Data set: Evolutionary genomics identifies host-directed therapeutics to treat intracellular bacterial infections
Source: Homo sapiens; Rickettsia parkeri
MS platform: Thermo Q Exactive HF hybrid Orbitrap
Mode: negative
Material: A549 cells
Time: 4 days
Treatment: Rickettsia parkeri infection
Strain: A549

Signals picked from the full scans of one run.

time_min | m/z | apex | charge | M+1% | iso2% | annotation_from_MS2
5.37 | 597.4857 | 2.5e6 | 1 | 34 | 10 |
5.37 | 577.4955 | 2.3e6 | 1 | 41 | - |
5.38 | 816.5774 | 5.2e7 | 1 | 50 | 13 | PC 34:2, C42H80NO8P [M+CH3COO]-
5.38 | 802.5617 | 3.1e7 | 1 | 50 | - | PC 34:2, C42H80NO8P [M+HCOO]-
5.38 | 901.5829 | 2.0e7 | 1 | 52 | 16 | PI 39:3, C48H87O13P [M-H]-
5.38 | 688.4933 | 1.4e7 | 1 | 46 | 10 |
5.38 | 1546.1063 | 2.5e6 | - | - | - |
5.40 | 788.5463 | 1.6e8 | 1 | 47 | - |
5.40 | 1547.1094 | 2.1e6 | - | - | - |
5.43 | 738.5096 | 2.0e7 | 1 | 43 | 12 | PE 36:4, C41H74NO8P [M-H]-
5.43 | 748.5518 | 2.2e6 | 1 | 38 | - |
5.44 | 636.2785 | 1.0e7 | 1 | 30 | 7 |
5.45 | 889.5831 | 2.8e7 | 1 | 52 | 16 | PI 38:2, C47H87O13P [M-H]-
5.45 | 778.5613 | 2.0e6 | 1 | 47 | 12 |
5.45 | 842.5933 | 1.2e7 | 1 | 54 | 14 |
5.46 | 714.5095 | 2.3e7 | 1 | 42 | 12 | PE 34:2, C39H74NO8P [M-H]-
5.46 | 828.5775 | 8.0e6 | 1 | 50 | - |
5.46 | 850.5986 | 1.9e6 | 1 | 62 | - |
5.48 | 775.5503 | 1.6e7 | 1 | 53 | - | PG 36:1, C42H81O10P [M-H]-
5.50 | 764.5251 | 4.1e7 | 1 | 47 | 12 | PE 38:5, C43H76NO8P [M-H]-
5.51 | 580.4955 | 1.8e6 | - | - | - |
5.52 | 750.5669 | 8.0e6 | 1 | 42 | 12 | C38H78NO7P [M+CH3COO]-
5.52 | 736.5517 | 5.2e6 | 1 | 41 | 11 |
5.52 | 594.5113 | 2.9e6 | 1 | 39 | 9 | C36H68NO5-
5.52 | 811.6217 | 2.5e6 | 1 | 48 | 14 |
5.53 | 825.5842 | 2.2e6 | - | - | - |
5.54 | 810.5675 | 2.0e6 | 1 | 51 | - | C44H80NO7P [M+HCOO]-
5.55 | 746.5148 | 5.2e7 | 1 | 50 | 13 |
5.55 | 804.5770 | 7.4e6 | 1 | 49 | 13 |
5.55 | 824.5832 | 3.7e6 | - | - | - |
5.57 | 696.4988 | 1.6e7 | 1 | 45 | 10 |
5.59 | 393.3741 | 1.2e7 | 1 | 28 | 5 |
5.59 | 367.3581 | 1.3e7 | 1 | 26 | 4 |
5.59 | 772.5300 | 1.1e7 | 1 | 46 | 9 | C45H76NO7P [M-H]-
5.59 | 814.5615 | 1.0e7 | 1 | 47 | - | PS 38:2, C44H82NO10P [M-H]-
5.59 | 850.5984 | 2.1e6 | 1 | 54 | - |
5.61 | 774.5679 | 8.0e6 | 1 | 46 | - |
5.61 | 760.5503 | 5.3e6 | 1 | 45 | - |
5.61 | 582.5111 | 3.1e6 | 1 | 44 | 7 |
5.61 | 568.4951 | 2.3e6 | 1 | 33 | 12 |
5.62 | 830.5926 | 3.6e6 | 1 | 46 | 18 | C45H85NO10P-
5.64 | 772.2679 | 1.8e6 | 1 | 29 | - |
5.65 | 826.5987 | 1.1e7 | 1 | 50 | 6 | C46H85NO9P-
5.65 | 812.5829 | 6.4e6 | 1 | 52 | - | C44H82NO7P [M+HCOO]-
5.65 | 800.5831 | 2.4e6 | 1 | 52 | - | C42H80NO7P [M+CH3COO]-
5.68 | 838.5984 | 2.7e6 | 1 | 61 | - |
5.69 | 852.6139 | 4.5e6 | 1 | 59 | - | PC O-38:5, C46H84NO7P [M+CH3COO]-
5.71 | 776.5822 | 3.2e7 | 1 | 49 | 13 | C40H80NO7P [M+CH3COO]-
5.71 | 915.5985 | 3.2e7 | 1 | 55 | 19 | PI 40:3, C49H89O13P [M-H]-
5.71 | 762.5668 | 2.1e7 | 1 | 47 | 12 |
5.71 | 672.4985 | 1.6e7 | 1 | 41 | - |
5.71 | 759.5672 | 3.4e6 | 1 | 37 | 8 |
5.73 | 1446.0332 | 6.2e6 | 1 | 79 | 43 |
5.73 | 1440.0808 | 3.1e6 | 1 | 97 | 47 |
5.73 | 789.6185 | 1.9e6 | 1 | 54 | 17 |
5.74 | 722.5144 | 2.3e8 | 1 | 46 | 12 | C41H73NO7P-
5.75 | 840.5768 | 6.3e6 | 1 | 65 | - | PS 40:3, C46H84NO10P [M-H]-
5.76 | 802.5984 | 9.9e6 | 1 | 42 | 10 |
5.76 | 788.5830 | 5.2e6 | 1 | 37 | 10 |
5.76 | 1456.0743 | 1.8e6 | 1 | 93 | 56 |
5.78 | 752.5234 | 2.5e6 | 1 | 53 | 15 | PE 37:4, C42H76NO8P [M-H]-
5.79 | 778.5620 | 2.5e7 | 1 | 46 | 12 |
5.79 | 775.5652 | 5.5e6 | - | - | - |
5.79 | 792.5775 | 4.2e7 | 1 | 45 | 12 |
5.79 | 516.4061 | 4.8e6 | 1 | 41 | 6 |
5.79 | 774.5693 | 3.4e6 | - | - | - |
5.79 | 854.5921 | 2.7e6 | 1 | 50 | - | PC 38:4, C46H84NO8P [M+HCOO]-
5.80 | 473.4001 | 5.2e7 | 1 | 36 | 7 | C31H53O3-
5.80 | 519.4058 | 8.0e6 | 1 | 39 | 7 | C32H55O5-
5.81 | 868.6087 | 3.5e6 | 1 | 54 | 23 | PC 38:4, C46H84NO8P [M+CH3COO]-
5.85 | 748.5297 | 9.8e7 | 1 | 50 | - | C43H76NO7P [M-H]-
5.85 | 672.4985 | 2.7e7 | 1 | 42 | 14 |
5.85 | 801.5781 | 1.6e7 | 1 | 39 | 13 |
5.85 | 744.5557 | 2.9e6 | - | - | - |
5.85 | 1578.1682 | 7.9e6 | 1 | 97 | 47 |
5.85 | 702.5080 | 3.3e6 | 1 | 52 | 11 |
5.85 | 915.5981 | 2.3e6 | 1 | 43 | 15 |
5.86 | 724.5294 | 6.4e7 | 1 | 43 | 11 | C41H76NO7P [M-H]-
5.86 | 1564.1534 | 4.6e6 | 1 | 102 | 54 |
5.87 | 818.5932 | 1.7e8 | 1 | 50 | 14 |
5.87 | 698.5140 | 1.2e8 | 1 | 43 | 12 | C39H73NO7P-
5.87 | 804.5776 | 9.7e7 | 1 | 49 | 14 |
5.87 | 728.5244 | 8.4e6 | 1 | 41 | 11 | PE 35:2, C40H76NO8P [M-H]-
5.87 | 778.5384 | 4.1e6 | 1 | 56 | 10 | C44H78NO8P [M-H]-
5.87 | 714.5086 | 2.7e6 | 1 | 39 | - | PE 34:2, C39H74NO8P [M-H]-
5.88 | 750.5423 | 2.2e7 | 1 | 46 | 12 |
5.88 | 301.7875 | 2.3e6 | - | - | - |
5.88 | 760.5303 | 6.2e6 | 1 | 52 | - | C44H76NO7P [M-H]-
5.89 | 710.5141 | 3.2e7 | 1 | 42 | 10 |
5.90 | 740.5249 | 4.5e7 | 1 | 48 | 13 | PE 36:3, C41H76NO8P [M-H]-
5.90 | 790.5407 | 3.2e7 | 1 | 52 | 18 |
5.91 | 1590.1697 | 1.9e6 | 1 | 90 | 42 |
5.92 | 1236.0249 | 2.0e6 | 1 | 70 | 29 |
5.93 | 736.5300 | 6.9e6 | 1 | 42 | 13 |
5.94 | 868.6087 | 2.9e6 | 1 | 66 | - | PC 38:4, C46H84NO8P [M+CH3COO]-
5.94 | 710.3155 | 1.8e6 | 1 | 36 | 11 |
5.95 | 844.6085 | 6.8e7 | 1 | 54 | 16 | PC 36:2, C44H84NO8P [M+CH3COO]-
5.95 | 830.5931 | 4.0e7 | 1 | 53 | 15 | PC 36:2, C44H84NO8P [M+HCOO]-
5.95 | 827.5940 | 6.0e6 | - | - | - |
5.96 | 579.5114 | 1.8e7 | 1 | 39 | 9 |
5.96 | 536.5053 | 1.4e7 | 1 | 40 | 8 |
5.96 | 690.5087 | 4.5e6 | 1 | 42 | 11 | PE 32:0, C37H74NO8P [M-H]-
5.96 | 828.6091 | 3.0e6 | 1 | 45 | - |
5.96 | 572.4821 | 1.9e6 | - | - | - |
5.96 | 596.5267 | 7.9e7 | 1 | 40 | 9 | C36H70NO5-
5.96 | 582.5110 | 4.4e7 | 1 | 40 | 9 | C35H68NO5-
5.96 | 774.5444 | 4.8e6 | 1 | 54 | - | C45H78NO7P [M-H]-
5.96 | 802.6005 | 1.9e6 | 1 | 50 | - |
5.98 | 650.4984 | 1.8e6 | 1 | 46 | - |
5.99 | 599.5011 | 3.2e6 | 1 | 38 | 12 |
6.03 | 826.5982 | 1.9e6 | - | - | - |
6.05 | 816.5768 | 3.9e6 | 1 | 54 | - | PS 38:1, C44H84NO10P [M-H]-
6.05 | 716.5245 | 7.8e7 | 1 | 45 | 11 |
6.05 | 870.6240 | 5.1e6 | 1 | 52 | 18 | PC 38:3, C46H86NO8P [M+CH3COO]-
6.05 | 856.6073 | 3.3e6 | 1 | 51 | - | PC 38:3, C46H86NO8P [M+HCOO]-
6.06 | 842.5921 | 5.0e6 | 1 | 51 | - | PS 40:2, C46H86NO10P [M-H]-
6.07 | 563.3415 | 2.5e6 | 1 | 47 | 18 |
6.08 | 1484.0697 | 2.2e6 | 1 | 88 | 58 |
6.09 | 776.5823 | 5.1e6 | 1 | 47 | - | C40H80NO7P [M+CH3COO]-
6.10 | 766.5400 | 1.8e8 | 1 | 50 | 13 |
6.10 | 1534.0845 | 4.2e6 | 1 | 99 | 52 |
6.11 | 762.5689 | 2.9e6 | 1 | 47 | - |
6.12 | 664.3094 | 1.6e7 | 1 | 33 | 8 |
6.12 | 1510.0847 | 3.1e6 | 1 | 95 | 44 |
6.13 | 742.5403 | 6.1e7 | 1 | 47 | 12 |
6.15 | 607.4583 | 3.5e6 | 1 | 37 | - |
6.16 | 621.4741 | 4.2e6 | 1 | 43 | - |
6.16 | 802.5979 | 1.5e7 | 1 | 49 | - |
6.16 | 828.6138 | 6.2e6 | 1 | 49 | - | C44H84NO7P [M+CH3COO]-
6.16 | 814.5979 | 4.1e6 | 1 | 53 | - | C44H84NO7P [M+HCOO]-
6.16 | 792.5552 | 3.9e6 | 1 | 54 | 15 | PE 40:5, C45H80NO8P [M-H]-
6.17 | 788.5821 | 1.0e7 | 1 | 49 | - |
6.17 | 854.6286 | 2.8e6 | 1 | 50 | - |
6.17 | 578.5272 | 2.1e6 | 1 | 40 | - |
6.17 | 840.6132 | 1.8e6 | 1 | 62 | - |
6.18 | 595.5424 | 8.4e6 | 1 | 40 | 7 |
6.18 | 581.5266 | 6.4e6 | 1 | 42 | 8 |
6.20 | 778.5977 | 2.2e7 | 1 | 51 | 13 | C40H82NO7P [M+CH3COO]-
6.20 | 764.5822 | 1.5e7 | 1 | 42 | 11 |
6.20 | 584.5262 | 4.0e6 | 1 | 35 | 11 |
6.21 | 598.5419 | 6.0e6 | 1 | 42 | 11 |
6.21 | 761.5821 | 2.0e6 | 1 | 44 | - |
6.22 | 774.5452 | 2.1e7 | 1 | 48 | - |
6.22 | 852.6134 | 1.9e6 | 1 | 70 | - | C46H84NO7P [M+CH3COO]-
6.22 | 724.5297 | 8.9e7 | 1 | 47 | 12 |
6.25 | 1470.1285 | 1.8e6 | 1 | 86 | 41 |
6.27 | 754.5394 | 2.9e6 | 1 | 43 | 16 | C42H78NO8P [M-H]-
6.28 | 804.6134 | 4.8e7 | 1 | 47 | 13 |
6.28 | 790.5978 | 3.1e7 | 1 | 48 | 12 |
6.28 | 787.5980 | 4.1e6 | 1 | 39 | 10 |
6.28 | 605.4792 | 1.9e6 | 1 | 36 | 8 |
6.33 | 816.6136 | 8.3e6 | 1 | 50 | - | C44H86NO7P [M+HCOO]-
6.33 | 854.6291 | 3.1e6 | 1 | 58 | - | C46H86NO7P [M+CH3COO]-
6.33 | 840.6135 | 2.0e6 | 1 | 60 | - |
6.34 | 830.6292 | 1.3e7 | 1 | 50 | 13 | C44H86NO7P [M+CH3COO]-
6.36 | 792.5559 | 3.4e6 | 1 | 51 | - | C45H80NO8P [M-H]-
6.36 | 1263.8301 | 2.8e6 | 1 | 74 | 30 |
6.37 | 700.5293 | 1.0e8 | 1 | 43 | 11 | C39H75NO7P-
6.38 | 730.5400 | 4.6e6 | 1 | 46 | - | PE 35:1, C40H78NO8P [M-H]-
6.38 | 818.3095 | 3.9e6 | 1 | 38 | 7 |
6.39 | 1452.0793 | 2.5e6 | 1 | 97 | 52 |
6.39 | 395.3890 | 1.2e7 | 1 | 30 | 5 |
6.41 | 750.5450 | 1.0e8 | 1 | 47 | 13 | C43H78NO7P [M-H]-
6.41 | 768.5553 | 9.0e6 | 1 | 46 | - | PE 38:3, C43H80NO8P [M-H]-
6.41 | 738.5454 | 2.4e6 | 1 | 50 | - | C42H78NO7P [M-H]-
6.42 | 776.5604 | 4.7e6 | 1 | 48 | 11 | C45H80NO7P [M-H]-
6.42 | 856.6067 | 2.2e6 | 1 | 48 | - | PC 38:3, C46H86NO8P [M+HCOO]-
6.43 | 870.6240 | 3.3e6 | 1 | 54 | - | PC 38:3, C46H86NO8P [M+CH3COO]-
6.44 | 726.5452 | 2.6e7 | 1 | 44 | - | C41H78NO7P [M-H]-
6.48 | 820.6085 | 9.4e6 | 1 | 48 | 14 | PC 34:0, C42H84NO8P [M+CH3COO]-
6.48 | 806.5924 | 5.8e6 | 1 | 50 | 15 |
6.48 | 703.5443 | 2.5e6 | 1 | 30 | - |
6.53 | 753.5638 | 4.7e6 | 1 | 28 | - |
6.53 | 869.6765 | 3.6e6 | 1 | 57 | 20 |
6.53 | 728.5540 | 3.5e6 | 1 | 36 | 7 |
6.53 | 855.6641 | 2.1e6 | 1 | 51 | - |
6.54 | 846.6239 | 5.2e7 | 1 | 53 | 15 | PC 36:1, C44H86NO8P [M+CH3COO]-
6.54 | 832.6088 | 3.3e7 | 1 | 51 | 14 |
6.54 | 829.6092 | 4.3e6 | 1 | 48 | - |
6.55 | 738.5453 | 3.9e6 | 1 | 49 | - |
6.59 | 794.5715 | 3.2e6 | - | - | - | PE 40:4, C45H82NO8P [M-H]-
6.59 | 625.5056 | 2.9e6 | 1 | 39 | 11 |
6.59 | 768.5558 | 5.4e7 | 1 | 51 | 13 | PE 38:3, C43H80NO8P [M-H]-
6.60 | 582.5470 | 1.2e7 | 1 | 36 | 9 |
6.60 | 568.5312 | 7.9e6 | 1 | 40 | 8 |
6.61 | 565.5315 | 2.6e6 | 1 | 43 | 8 |
6.64 | 872.6394 | 1.0e7 | 1 | 50 | 17 | PC 38:2, C46H88NO8P [M+CH3COO]-
6.64 | 844.6078 | 7.2e6 | 1 | 54 | - | PS 40:1, C46H88NO10P [M-H]-
6.64 | 858.6232 | 6.1e6 | 1 | 55 | 18 | PC 38:2, C46H88NO8P [M+HCOO]-
6.64 | 870.6245 | 6.1e6 | 1 | 51 | - | PS 42:2, C48H90NO10P [M-H]-
6.64 | 856.6452 | 3.3e6 | 1 | 52 | - |
6.64 | 802.5768 | 2.9e6 | 1 | 59 | 13 | C47H82NO7P [M-H]-
6.64 | 701.5369 | 2.4e6 | - | - | - |
6.64 | 842.6300 | 2.3e6 | 1 | 50 | - |
6.65 | 718.5403 | 9.4e6 | 1 | 44 | 12 | PE 34:0, C39H78NO8P [M-H]-
6.65 | 741.3215 | 4.0e6 | 1 | 36 | 12 |
6.65 | 738.3472 | 2.4e6 | - | - | - |
6.65 | 652.5250 | 1.9e6 | - | - | - |
6.66 | 776.5610 | 1.6e7 | 1 | 49 | - | C45H80NO7P [M-H]-
6.66 | 627.5327 | 5.9e6 | 1 | 41 | 10 |
